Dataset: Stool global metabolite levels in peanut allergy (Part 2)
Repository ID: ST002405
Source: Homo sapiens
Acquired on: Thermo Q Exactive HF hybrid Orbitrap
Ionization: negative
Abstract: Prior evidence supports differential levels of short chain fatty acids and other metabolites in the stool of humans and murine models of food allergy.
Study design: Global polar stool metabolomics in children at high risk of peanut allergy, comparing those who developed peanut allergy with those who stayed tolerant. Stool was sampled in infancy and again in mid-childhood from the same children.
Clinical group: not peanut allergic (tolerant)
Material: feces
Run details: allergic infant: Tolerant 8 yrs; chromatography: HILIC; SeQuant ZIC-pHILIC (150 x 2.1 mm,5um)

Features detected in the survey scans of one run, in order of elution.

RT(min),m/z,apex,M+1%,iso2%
6.69,167.0346,4.4e4,-,-
6.72,93.0005,1.3e5,-,-
6.72,175.0612,8.2e4,-,-
6.72,144.1023,7.3e4,-,-
6.72,185.0904,6.0e4,-,-
6.72,157.0614,5.6e4,-,-
6.72,314.1255,5.6e4,-,-
6.72,95.9792,5.1e4,-,-
6.72,123.0557,4.9e4,-,-
6.72,277.0832,4.7e4,-,-
6.72,267.1461,4.5e4,-,-
6.72,87.0078,4.4e4,-,-
6.72,114.9355,4.4e4,-,-
6.74,201.0876,1.2e5,-,-
6.74,123.9013,4.6e4,-,-
6.74,118.0585,4.5e4,-,-
6.74,107.0496,4.5e4,-,-
6.77,311.1350,2.0e5,-,-
6.77,160.0400,1.8e5,-,-
6.77,93.0336,1.4e5,-,-
6.77,245.0929,1.1e5,-,-
6.77,115.0394,9.5e4,-,-
6.77,151.0396,7.2e4,-,-
6.77,425.1202,7.0e4,-,-
6.77,274.1410,6.9e4,-,-
6.77,271.0934,6.3e4,-,-
6.77,196.0611,5.8e4,-,-
6.77,129.0187,5.6e4,-,-
6.77,195.0659,5.3e4,-,-
6.77,272.1041,5.3e4,-,-
6.77,171.0771,4.6e4,-,-
6.79,223.1084,1.6e5,-,-
6.79,223.0644,1.2e5,-,-
6.79,158.0946,5.4e4,-,-
6.82,141.0551,5.0e4,-,-
6.82,204.0295,4.9e4,-,-
6.84,223.1089,1.6e5,-,-
6.84,203.0557,9.8e4,-,-
6.84,119.0166,9.4e4,-,-
6.84,185.0003,6.7e4,-,-
6.84,187.0612,5.3e4,-,-
6.87,234.0982,2.0e5,-,-
6.87,209.0565,9.7e4,-,-
6.87,144.1026,9.5e4,-,-
6.87,147.0445,9.2e4,-,-
6.90,283.1299,1.3e5,-,-
6.90,142.0505,1.2e5,-,-
6.90,186.0401,5.6e4,-,-
6.92,166.0538,2.1e5,-,-
6.92,144.9750,2.0e5,-,-
6.92,306.0579,1.8e5,-,-
6.92,258.0985,1.8e5,-,-
6.92,265.0929,9.2e4,-,-
6.92,324.0230,9.1e4,-,-
6.92,341.1354,8.7e4,-,-
6.92,151.0828,8.3e4,47,-
6.92,96.9687,7.4e4,-,-
6.92,158.0943,7.4e4,-,-
6.92,186.0407,7.2e4,-,-
6.92,143.0344,7.0e4,-,-
6.92,157.0501,6.7e4,-,-
6.92,271.1552,6.4e4,-,-
6.92,141.0664,5.8e4,-,-
6.92,135.0732,5.5e4,-,-
6.92,157.0617,5.1e4,-,-
6.92,138.0554,5.0e4,-,-
6.92,635.3089,4.9e4,-,-
6.92,144.0299,4.7e4,-,-
6.95,206.0489,2.9e5,-,-
6.95,179.0458,1.2e5,-,-
6.95,277.0925,8.0e4,-,-
6.95,130.0866,6.7e4,-,-
6.95,173.0926,6.3e4,-,-
6.95,277.1156,5.0e4,-,-
6.95,167.0579,4.9e4,-,-
6.95,246.0978,4.8e4,-,-
6.95,334.1256,4.6e4,-,-
6.95,175.0971,4.3e4,-,-
6.95,127.0392,4.3e4,-,-
6.98,115.0757,1.1e5,-,-
6.98,273.0618,8.8e4,-,-
6.98,156.0295,8.4e4,-,-
6.98,191.0919,8.0e4,-,-
6.98,209.0120,6.5e4,-,-
6.98,315.1561,5.4e4,-,-
6.98,459.2082,5.3e4,-,-
6.98,171.0657,5.0e4,-,-
6.98,76.9689,4.6e4,-,-
7.00,164.0356,1.4e5,-,-
7.00,154.0503,1.4e5,-,-
7.00,125.0350,9.3e4,-,-
7.00,242.1144,8.6e4,-,-
7.00,217.0713,8.3e4,-,-
7.00,91.0544,8.2e4,-,-
7.00,251.0594,7.3e4,-,-
7.00,180.0663,7.2e4,-,-
7.00,116.0343,6.5e4,-,-
7.00,98.0235,5.9e4,-,-
7.00,408.1415,5.8e4,-,-
7.00,162.0768,5.7e4,-,-
